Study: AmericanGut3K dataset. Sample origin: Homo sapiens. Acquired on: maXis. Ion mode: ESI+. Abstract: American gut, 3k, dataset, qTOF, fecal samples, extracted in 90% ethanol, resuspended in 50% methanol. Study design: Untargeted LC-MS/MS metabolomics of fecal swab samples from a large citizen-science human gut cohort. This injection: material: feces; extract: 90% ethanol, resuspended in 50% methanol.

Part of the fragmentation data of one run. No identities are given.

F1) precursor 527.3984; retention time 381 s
 m/z (Th) INTENSITY
  89.0592        35
 133.0857        35
 227.2012      1000
 228.2047       149
 509.3681       149
 510.3721        45
 527.3990        49

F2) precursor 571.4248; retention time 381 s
 m/z (Th) INTENSITY
  89.0592        33
 133.0858        37
 177.1123        23
 227.2012      1000
 228.2047       153
 553.3951       206
 554.3981        61
 571.4245       131

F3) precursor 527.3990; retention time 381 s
 m/z (Th) INTENSITY
  89.0594        29
 133.0860        32
 227.2013      1000
 228.2043       158
 509.3695       155
 510.3713        42
 527.3985        50

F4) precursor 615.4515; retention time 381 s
 m/z (Th) INTENSITY
  89.0597        55
 133.0858        58
 227.2013      1000
 228.2049       158
 597.4210       133
 598.4249        46
 615.4504       144

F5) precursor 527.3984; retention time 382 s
 m/z (Th) INTENSITY
  89.0593        29
 133.0860        30
 177.1124        23
 227.2011      1000
 228.2045       159
 509.3684       160
 510.3733        55
 527.3982        48

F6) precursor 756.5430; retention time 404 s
 m/z (Th) INTENSITY
  87.0435        99
  89.0576       110
 123.1144        79
 177.1120       167
 199.1330        80
 227.2027       127
 307.2626       170
 325.2740       335
 633.3679       113
 693.3865        87
 753.3062        72
 753.4018      1000
 754.4131       564
 756.5433       734

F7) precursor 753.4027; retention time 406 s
 m/z (Th) INTENSITY
 133.0841        76
 177.1160        88
 307.2614       114
 325.2763        61
 513.3173       101
 633.3676       129
 634.3657        83
 691.4056        67
 693.3854       202
 749.4679       283
 750.4696       203
 751.4263       335
 751.4774       165
 753.4038      1000

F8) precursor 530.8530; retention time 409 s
 m/z (Th) INTENSITY
  89.0577        90
 111.8623        48
 133.0907       166
 177.1142        79
 188.1044        67
 231.2119        47
 255.2332      1000
 256.2343       304
 257.2353        51
 293.7059        66
 316.2231        48
 359.7564        54
 520.8753        47
 529.3363        64

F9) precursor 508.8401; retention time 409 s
 m/z (Th) INTENSITY
  89.0595       106
 109.0998        38
 133.0857       126
 166.0922        39
 210.1957        36
 227.1978        87
 255.2319      1000
 256.2402       152
 276.1540        41
 387.2407        35
 500.3297        93
 506.3187        96
 507.2907       219
 507.3334        49

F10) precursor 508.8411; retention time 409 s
 m/z (Th) INTENSITY
  89.0595       116
 133.0858        84
 177.1143        44
 227.2031       146
 255.1941        50
 255.2313      1000
 256.2365       239
 293.2017        40
 447.2662        59
 448.2821        47
 497.8528        67
 500.3285        83
 507.2941       191
 508.8336        47

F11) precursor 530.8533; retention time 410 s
 m/z (Th) INTENSITY
  80.0534        36
  89.0601       128
 109.1022        82
 131.0673        50
 133.0881        51
 155.1007        36
 193.1081        37
 255.2321      1000
 256.2349       126
 293.1918        42
 309.1978        43
 312.2182        37
 529.3328        92
 530.8528        44

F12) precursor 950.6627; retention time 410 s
 m/z (Th) INTENSITY
  87.0430        25
  89.0598        46
 133.0865       102
 177.1123        81
 255.2333      1000
 256.2354       159
 257.2404        22
 933.6317        25
 934.6438        23
 947.5983        27
 950.6620       663

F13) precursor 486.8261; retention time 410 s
 m/z (Th) INTENSITY
  89.0598        77
 121.1021        57
 123.1196        42
 133.0853        87
 177.1144        38
 211.2052        58
 233.2253        36
 255.2331      1000
 256.2354       212
 293.2458        33
 413.2851        38
 478.3087        40
 478.8138        36
 485.3089       125

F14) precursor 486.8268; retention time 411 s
 m/z (Th) INTENSITY
  81.0701        49
  89.0584        97
  95.0849        38
 121.0995        51
 133.0873        66
 177.1118        55
 211.2061        72
 232.1283        62
 255.2323      1000
 256.2365       113
 411.3064        56
 413.2862        69
 478.3095        68
 485.2710        49

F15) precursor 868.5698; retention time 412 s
 m/z (Th) INTENSITY
  89.0581        15
 133.0851        15
 255.2312        65
 256.2358        76
 257.2384        28
 639.3591        19
 640.3660        12
 864.6202        57
 865.5492        14
 865.6168        28
 868.5679      1000

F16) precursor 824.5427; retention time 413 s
 m/z (Th) INTENSITY
 255.2343        87
 256.2361        72
 257.2401        37
 595.3292        25
 820.5888        61
 821.5949        25
 824.5429      1000

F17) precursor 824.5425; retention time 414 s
 m/z (Th) INTENSITY
 133.0837        18
 255.2327        70
 256.2358        50
 257.2401        24
 595.3312        25
 596.3348        17
 820.5854        52
 821.5918        23
 824.5431      1000

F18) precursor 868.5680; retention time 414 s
 m/z (Th) INTENSITY
  89.0581        15
 133.0856        16
 255.2322       109
 256.2370        80
 257.2408        25
 639.3530        29
 640.3617        12
 864.4754        17
 864.6138        58
 865.5991        23
 865.7512        12
 868.5696      1000

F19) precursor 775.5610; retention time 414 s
 m/z (Th) INTENSITY
  89.0592        47
 133.0855        62
 177.1135        24
 255.2326      1000
 256.2358       172
 757.5323        48
 775.5613       202

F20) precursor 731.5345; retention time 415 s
 m/z (Th) INTENSITY
  89.0593        63
 133.0858        58
 177.1124        20
 255.2325      1000
 256.2361       188
 713.5021        50
 714.5077        21
 731.5341       191

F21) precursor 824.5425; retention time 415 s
 m/z (Th) INTENSITY
  89.0581        15
 255.2332        81
 256.2367        54
 257.2374        23
 595.3220        23
 820.5853        59
 821.5164        15
 821.5971        21
 824.5425      1000

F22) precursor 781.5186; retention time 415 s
 m/z (Th) INTENSITY
 779.5132      1000
 781.5192       121

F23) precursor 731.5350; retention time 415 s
 m/z (Th) INTENSITY
  89.0593        56
 133.0857        63
 177.1120        30
 255.2325      1000
 256.2356       172
 257.2389        26
 713.5043       107
 714.5093        51
 731.5355       329

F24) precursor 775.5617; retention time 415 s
 m/z (Th) INTENSITY
  89.0593        51
 133.0855        58
 177.1133        29
 255.2324      1000
 256.2357       194
 757.5289        61
 775.5606       194

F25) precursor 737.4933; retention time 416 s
 m/z (Th) INTENSITY
 735.4871      1000
 737.4932       107

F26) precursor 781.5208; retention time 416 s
 m/z (Th) INTENSITY
 779.5133      1000
 781.5201       120

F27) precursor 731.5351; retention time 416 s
 m/z (Th) INTENSITY
  89.0595        52
 133.0855        65
 177.1123        23
 255.2325      1000
 256.2360       204
 257.2396        21
 713.5048        63
 714.5062        22
 731.5349       179

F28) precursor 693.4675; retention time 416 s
 m/z (Th) INTENSITY
 691.4608      1000
 693.4668       108

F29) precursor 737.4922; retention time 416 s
 m/z (Th) INTENSITY
 735.4872      1000
 737.4930       109

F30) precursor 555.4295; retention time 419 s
 m/z (Th) INTENSITY
  89.0590        23
 133.0851        36
 255.2326      1000
 256.2359       184
 257.2386        22
 537.4000       161
 538.4049        54
 555.4300        77

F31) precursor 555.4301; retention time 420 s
 m/z (Th) INTENSITY
  89.0596        25
 133.0857        30
 255.2326      1000
 256.2360       175
 537.4011       208
 538.4037        58
 555.4297        92

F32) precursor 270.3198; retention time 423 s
 m/z (Th) INTENSITY
  85.1019       741
  89.0604       611
  95.0850       500
  97.0627       537
 111.1178       667
 165.1117       704
 168.0911       352
 177.1624       704
 211.2030      1000
 229.2103       556
 230.2245       593
 241.1304       574
 247.2259       871

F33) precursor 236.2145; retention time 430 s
 m/z (Th) INTENSITY
  83.0841       485
  92.1088       606
 107.0891       440
 123.0899       425
 150.1299      1000
 155.9818       379
 178.9873       364
 194.1372       803
 219.1742       364
 219.2032       258

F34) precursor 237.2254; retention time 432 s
 m/z (Th) INTENSITY
  97.0998       568
 111.1192      1000
 121.1008       523
 133.0858       750
 133.1050       545
 148.1207       591
 164.9734       613
 195.9245       500
 220.2047       682
 220.2232       613

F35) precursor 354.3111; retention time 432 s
 m/z (Th) INTENSITY
  75.0263       201
  77.0055       144
  85.0996       141
 117.0717       216
 156.9577        92
 195.1260        92
 296.2928       152
 304.6939       103
 313.2914        86
 314.2999       121
 317.7859        89
 331.3015      1000
 332.3071       261
 337.1227       101

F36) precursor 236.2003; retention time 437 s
 m/z (Th) INTENSITY
 133.1011       104
 147.1181       202
 154.9665        69
 158.1093       107
 167.1644       104
 195.9973        78
 219.1759        55
 220.0720        78
 221.1546       104
 236.2023      1000

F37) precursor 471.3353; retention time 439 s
 m/z (Th) INTENSITY
 121.1075        94
 122.1016        77
 171.1409        80
 191.1868        90
 194.1633       110
 223.1698        80
 241.1308       117
 255.1875       114
 424.6598       127
 446.3562        77
 447.0424        97
 469.3069       167
 469.3485        84
 471.3285      1000

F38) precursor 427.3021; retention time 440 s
 m/z (Th) INTENSITY
 109.1030       105
 120.0803       275
 121.0835       218
 166.0909       503
 173.1010        99
 207.1771       119
 260.1421       119
 309.2794       122
 319.2014        95
 328.2877       119
 357.2278       109
 406.3406        95
 425.3005       201
 427.3027      1000

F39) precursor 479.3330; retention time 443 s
 m/z (Th) INTENSITY
  87.0464        53
  89.0585        44
 111.1157        38
 131.0866        46
 134.0898        38
 175.1534        58
 269.2502       141
 270.2584        42
 283.1714        60
 284.2640        39
 301.1108        46
 303.0358        47
 477.1176        55
 479.3332      1000

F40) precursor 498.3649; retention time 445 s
 m/z (Th) INTENSITY
  89.0578        45
 133.0864        53
 166.0940        27
 210.1185        34
 239.2398        96
 243.1532        27
 254.1404        30
 283.2641      1000
 284.2680       112
 479.3967        36
 489.8536        29
 492.3262        39
 492.8312        28
 495.3351        36

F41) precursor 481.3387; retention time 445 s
 m/z (Th) INTENSITY
  87.0454        40
  89.0594       140
 133.0881       195
 155.1032        47
 177.1134       101
 221.1337        35
 239.2394        34
 265.1741        38
 283.2627      1000
 284.2671       276
 285.2674        52
 478.3032        37
 479.3137        35
 479.3373        54

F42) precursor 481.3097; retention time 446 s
 m/z (Th) INTENSITY
  87.0414        30
  89.0582        91
 133.0849       169
 135.0923        25
 155.0991        25
 177.1147       122
 239.2331        33
 283.2271        34
 283.2638      1000
 284.2671       178
 470.8310        44
 478.8345        25
 479.3382        30
 481.3099       658

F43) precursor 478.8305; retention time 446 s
 m/z (Th) INTENSITY
  87.0425        47
  89.0609       124
 109.1004        32
 133.0861       107
 135.0819        38
 177.1129        94
 239.2350       123
 265.1651        34
 283.2623      1000
 284.2671       188
 351.7047        38
 457.2646        32
 470.3117        88
 478.8246        46

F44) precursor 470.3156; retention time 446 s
 m/z (Th) INTENSITY
  85.0234        44
  86.1056        48
  89.0593       122
 133.0877       104
 144.0768        57
 188.0432        46
 188.0733        66
 283.2631      1000
 284.2683       365
 285.2719        51
 307.2201        47
 467.2997        75
 468.3682        84
 470.3162       110

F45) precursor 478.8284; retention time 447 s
 m/z (Th) INTENSITY
  80.0547        24
  89.0587        77
 133.0874       121
 137.1358        28
 155.1022        22
 166.0930        24
 177.1102        47
 188.1035        43
 239.2310        37
 283.2643      1000
 284.2674       181
 285.2704        24
 470.3143        52
 471.3138        29

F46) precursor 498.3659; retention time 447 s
 m/z (Th) INTENSITY
  81.0682        38
  89.0595       108
 133.0864        37
 188.1085        34
 199.1739        51
 239.2392        52
 254.1508        45
 283.2640      1000
 284.2670       290
 285.2709        39
 466.2628        33
 492.3340        85
 495.3271        68
 496.3085        48

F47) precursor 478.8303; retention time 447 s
 m/z (Th) INTENSITY
  89.0580       122
  99.1200        42
 133.0840        49
 168.1118        50
 172.0209        33
 177.1068        36
 232.1344        54
 239.2362        52
 255.2339        32
 283.2635      1000
 284.2675       140
 351.2061        45
 441.3130        31
 470.3221        46

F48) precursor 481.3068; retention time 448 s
 m/z (Th) INTENSITY
  85.0984        39
 128.0599        39
 133.0866        61
 166.0770        40
 239.2345        49
 261.1713        39
 269.2606        39
 283.2630       851
 284.2585       117
 348.1101        41
 435.3647        52
 479.1405        51
 479.3611        54
 481.3100      1000

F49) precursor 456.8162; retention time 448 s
 m/z (Th) INTENSITY
  89.0605       143
 133.1057        62
 174.0756        62
 191.1782        57
 199.1263        57
 203.1826       118
 210.1136        55
 239.2326       120
 247.1693        55
 261.2152        55
 283.2636      1000
 394.8252        65
 399.2480        67
 413.3314        57

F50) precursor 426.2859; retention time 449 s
 m/z (Th) INTENSITY
  88.8926       286
 133.0882       255
 156.0640       357
 157.1280       357
 162.1055       296
 166.0856       245
 177.0942       296
 187.1210       398
 195.1207       275
 204.1553       347
 216.1323       265
 219.1394       418
 278.7401       286
 283.2624      1000

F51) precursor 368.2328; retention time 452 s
 m/z (Th) INTENSITY
  76.0380       153
  86.0958        99
  89.0604        77
 147.1199       156
 157.0986        74
 174.0755        79
 174.1066        67
 207.0600       116
 219.2093        74
 243.0148        79
 257.2362        82
 283.2680        97
 366.3755        97
 368.2323      1000

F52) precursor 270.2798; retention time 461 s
 m/z (Th) INTENSITY
  85.0991        25
  97.1308        33
 109.1039        22
 196.1740        15
 251.1242        19
 267.1304        23
 270.2806      1000

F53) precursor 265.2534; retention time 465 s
 m/z (Th) INTENSITY
  79.0528        68
  93.0690        81
  95.0844       219
  97.0667        89
 107.0839        95
 132.0611        89
 153.1216        73
 163.0618        97
 177.1610       143
 209.1949        76
 236.2019        73
 247.2062       127
 247.2382       119
 265.2497      1000

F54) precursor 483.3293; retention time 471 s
 m/z (Th) INTENSITY
  83.0851        25
 117.0872        23
 123.0540        24
 124.0795        24
 165.1524        24
 194.1921        35
 212.1600        27
 229.9441        25
 350.1856        27
 362.3205        25
 381.9556        29
 465.3533        29
 481.2926        81
 481.3503      1000

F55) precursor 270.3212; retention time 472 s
 m/z (Th) INTENSITY
  85.0980      1000
 189.1100       425

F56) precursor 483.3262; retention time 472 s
 m/z (Th) INTENSITY
  80.9524        39
  87.0420        83
 155.1847        59
 191.0877        33
 208.1407        52
 210.1168        32
 227.1991        37
 271.2248        37
 389.1801        33
 464.1436        47
 465.2663        31
 481.3519      1000
 481.8198        37
 483.3291       156

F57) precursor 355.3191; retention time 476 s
 m/z (Th) INTENSITY
  75.0260        85
  97.1008       103
 117.0745       144
 131.0868       115
 190.8815       103
 223.1688        87
 247.1726       103
 247.2155        87
 313.2981       244
 331.3019      1000
 332.3068       190
 333.3067       182
 334.3217        87
 353.2843       154

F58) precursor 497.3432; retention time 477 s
 m/z (Th) INTENSITY
  87.0452       129
  89.0596       244
 133.0848        66
 171.1406        89
 172.1424        87
 177.1118       260
 227.2086        80
 283.2660       114
 311.2936       562
 312.2936       316
 494.3145       172
 494.5511        85
 495.3274       282
 497.3444      1000

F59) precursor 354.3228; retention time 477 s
 m/z (Th) INTENSITY
  83.0890       152
  95.0153       126
 113.0786       116
 131.0924       242
 139.1476       116
 147.0818       179
 185.1367       129
 201.1703       119
 212.2060       103
 313.2877       480
 331.3073      1000
 332.3013       185
 335.2789       109
 347.6831       109

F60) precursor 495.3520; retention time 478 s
 m/z (Th) INTENSITY
  87.0414        63
  89.0583       317
 133.0861       225
 155.0762        39
 155.0981        43
 171.1419        69
 177.1146       141
 199.1718        54
 200.1744        43
 221.1434        65
 254.0751        40
 311.2938      1000
 312.2995       279
 477.3907        48
